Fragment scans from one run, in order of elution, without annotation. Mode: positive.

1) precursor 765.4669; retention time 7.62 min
{"mz": [176.991, 195.003, 198.975, 209.947, 216.984, 435.192, 487.241, 489.258, 509.219, 535.475, 549.499, 591.538, 592.533, 765.465], "height": [35, 71, 562, 43, 60, 51, 49, 52, 58, 164, 40, 47, 35, 1000]}

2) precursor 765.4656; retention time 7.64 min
{"mz": [176.992, 195.004, 198.975, 216.986, 355.284, 489.258, 509.226, 510.235, 535.469, 536.481, 549.484, 592.533, 691.422, 765.468], "height": [38, 57, 603, 49, 46, 49, 38, 36, 98, 51, 39, 39, 53, 1000]}

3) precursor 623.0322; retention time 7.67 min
{"mz": [125.993, 269.938, 274.931, 287.947, 289.945, 290.928, 331.953, 351.957, 393.970, 413.979, 415.973, 455.987, 475.994, 477.988, 540.006, 541.010, 558.017, 623.032], "height": [53, 40, 43, 47, 79, 49, 65, 79, 144, 101, 130, 146, 151, 289, 844, 86, 275, 1000]}

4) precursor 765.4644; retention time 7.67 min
{"mz": [195.006, 198.976, 216.984, 301.212, 355.285, 487.244, 489.258, 509.223, 535.466, 549.494, 575.500, 591.529, 592.536, 763.455, 765.466], "height": [78, 485, 127, 50, 39, 42, 39, 54, 100, 41, 36, 104, 47, 36, 1000]}

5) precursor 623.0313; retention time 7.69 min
{"mz": [289.945, 290.927, 291.936, 331.956, 351.960, 393.971, 395.964, 413.977, 415.973, 455.989, 457.980, 475.993, 477.989, 540.006, 541.010, 558.017, 559.018, 623.031], "height": [75, 43, 47, 118, 81, 201, 44, 130, 105, 190, 55, 177, 278, 894, 106, 271, 39, 1000]}

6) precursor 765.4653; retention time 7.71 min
{"mz": [176.994, 195.001, 198.974, 216.987, 299.197, 487.243, 489.259, 509.228, 511.236, 535.471, 575.505, 765.466], "height": [59, 43, 523, 80, 36, 64, 33, 42, 43, 62, 31, 1000]}

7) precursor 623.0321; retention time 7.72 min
{"mz": [289.946, 331.956, 373.966, 391.979, 393.972, 413.979, 415.973, 455.987, 457.986, 475.992, 477.991, 478.992, 540.006, 541.011, 558.017, 623.033], "height": [47, 72, 36, 37, 167, 139, 106, 141, 46, 143, 274, 44, 795, 67, 270, 1000]}

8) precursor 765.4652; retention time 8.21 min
{"mz": [198.975, 216.986, 301.211, 487.246, 489.262, 509.226, 549.483, 765.465], "height": [686, 120, 38, 39, 28, 66, 28, 1000]}

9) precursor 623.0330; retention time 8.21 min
{"mz": [247.935, 269.941, 289.944, 311.944, 331.951, 351.960, 393.969, 413.982, 415.973, 455.985, 475.995, 477.986, 540.005, 541.003, 558.016, 620.445, 621.428, 623.031], "height": [40, 42, 41, 39, 73, 50, 145, 58, 82, 161, 155, 270, 723, 80, 249, 94, 64, 1000]}

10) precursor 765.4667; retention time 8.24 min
{"mz": [198.975, 216.986, 299.198, 301.213, 487.243, 509.225, 691.434, 765.466], "height": [733, 125, 32, 36, 65, 70, 34, 1000]}

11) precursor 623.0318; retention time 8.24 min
{"mz": [289.942, 329.957, 331.955, 333.952, 351.961, 393.972, 413.978, 415.975, 455.984, 457.983, 475.989, 477.991, 478.983, 540.005, 541.011, 558.017, 619.436, 623.033], "height": [67, 53, 81, 52, 71, 152, 96, 91, 175, 93, 159, 348, 66, 1000, 77, 286, 61, 866]}

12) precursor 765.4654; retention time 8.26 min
{"mz": [195.003, 198.975, 216.983, 299.200, 487.240, 509.225, 763.449, 765.466], "height": [39, 627, 103, 26, 50, 56, 37, 1000]}

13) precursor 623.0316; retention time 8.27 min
{"mz": [204.977, 289.942, 331.954, 393.971, 395.961, 411.978, 413.981, 415.973, 455.990, 457.983, 475.995, 477.991, 478.984, 540.007, 541.011, 558.019, 620.438, 623.033], "height": [54, 52, 86, 107, 84, 52, 151, 108, 187, 85, 175, 298, 48, 1000, 135, 342, 51, 884]}

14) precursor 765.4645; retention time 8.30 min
{"mz": [195.006, 198.975, 216.985, 299.194, 301.215, 487.245, 489.255, 509.225, 765.464], "height": [38, 780, 102, 33, 38, 55, 34, 69, 1000]}

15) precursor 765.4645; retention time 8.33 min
{"mz": [176.995, 195.004, 198.976, 199.978, 216.987, 301.208, 487.249, 509.218, 691.427, 765.465], "height": [57, 30, 550, 61, 76, 34, 51, 42, 27, 1000]}

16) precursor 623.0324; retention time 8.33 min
{"mz": [269.938, 331.958, 333.951, 353.952, 373.961, 393.968, 413.976, 415.977, 455.992, 475.993, 477.988, 478.999, 540.005, 541.006, 558.015, 620.440, 621.440, 623.031], "height": [59, 80, 55, 83, 57, 143, 151, 110, 167, 180, 370, 60, 699, 67, 215, 121, 55, 1000]}

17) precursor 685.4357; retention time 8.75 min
{"mz": [685.436], "height": [1000]}

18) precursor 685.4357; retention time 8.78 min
{"mz": [685.435], "height": [1000]}

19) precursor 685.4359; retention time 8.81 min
{"mz": [142.950, 685.436], "height": [7, 1000]}

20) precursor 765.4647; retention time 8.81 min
{"mz": [101.072, 195.004, 198.975, 199.980, 216.985, 301.212, 435.192, 487.243, 489.256, 509.224, 511.233, 765.464], "height": [35, 42, 537, 30, 57, 29, 28, 57, 42, 50, 24, 1000]}

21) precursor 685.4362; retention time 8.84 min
{"mz": [685.437], "height": [1000]}

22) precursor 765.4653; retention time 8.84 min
{"mz": [176.995, 198.975, 216.985, 299.205, 301.214, 435.188, 489.259, 509.222, 667.925, 765.464], "height": [36, 531, 79, 26, 53, 25, 40, 50, 22, 1000]}

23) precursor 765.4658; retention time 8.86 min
{"mz": [195.005, 198.975, 216.983, 301.215, 487.248, 509.226, 511.237, 692.436, 765.465], "height": [38, 674, 78, 43, 54, 58, 33, 29, 1000]}

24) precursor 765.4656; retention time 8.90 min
{"mz": [198.975, 199.981, 216.985, 435.187, 437.199, 487.244, 509.228, 511.251, 763.458, 763.531, 765.465], "height": [420, 17, 100, 19, 20, 52, 50, 21, 18, 20, 1000]}

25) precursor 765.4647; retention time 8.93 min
{"mz": [198.976, 216.985, 299.199, 301.215, 487.237, 489.251, 509.226, 765.466], "height": [559, 59, 36, 24, 34, 25, 66, 1000]}

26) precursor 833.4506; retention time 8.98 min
{"mz": [198.976, 765.469, 766.470, 767.472], "height": [229, 1000, 329, 85]}

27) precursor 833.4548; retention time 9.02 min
{"mz": [198.975, 238.969, 509.222, 751.447, 765.465, 766.467, 767.482, 833.458], "height": [248, 78, 44, 48, 1000, 628, 79, 42]}

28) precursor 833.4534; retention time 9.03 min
{"mz": [198.974, 216.985, 301.206, 751.458, 765.463, 766.471, 767.471, 833.454], "height": [328, 42, 41, 53, 1000, 503, 207, 50]}

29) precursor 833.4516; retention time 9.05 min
{"mz": [198.975, 765.466, 766.467, 767.475], "height": [208, 1000, 437, 95]}

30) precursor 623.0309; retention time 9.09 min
{"mz": [269.938, 291.939, 331.954, 351.959, 373.963, 391.981, 393.971, 413.978, 415.980, 455.985, 475.999, 477.991, 540.004, 541.010, 558.019, 620.441, 621.422, 623.030], "height": [55, 36, 92, 48, 69, 36, 197, 93, 62, 151, 87, 314, 753, 68, 256, 59, 105, 1000]}

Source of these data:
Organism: Akkermansia muciniphila
Acquired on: impact HD
Extract: methanol-water (4:1)
Dataset: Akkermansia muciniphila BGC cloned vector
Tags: Gut microbiome, Akkermansia muciniphila
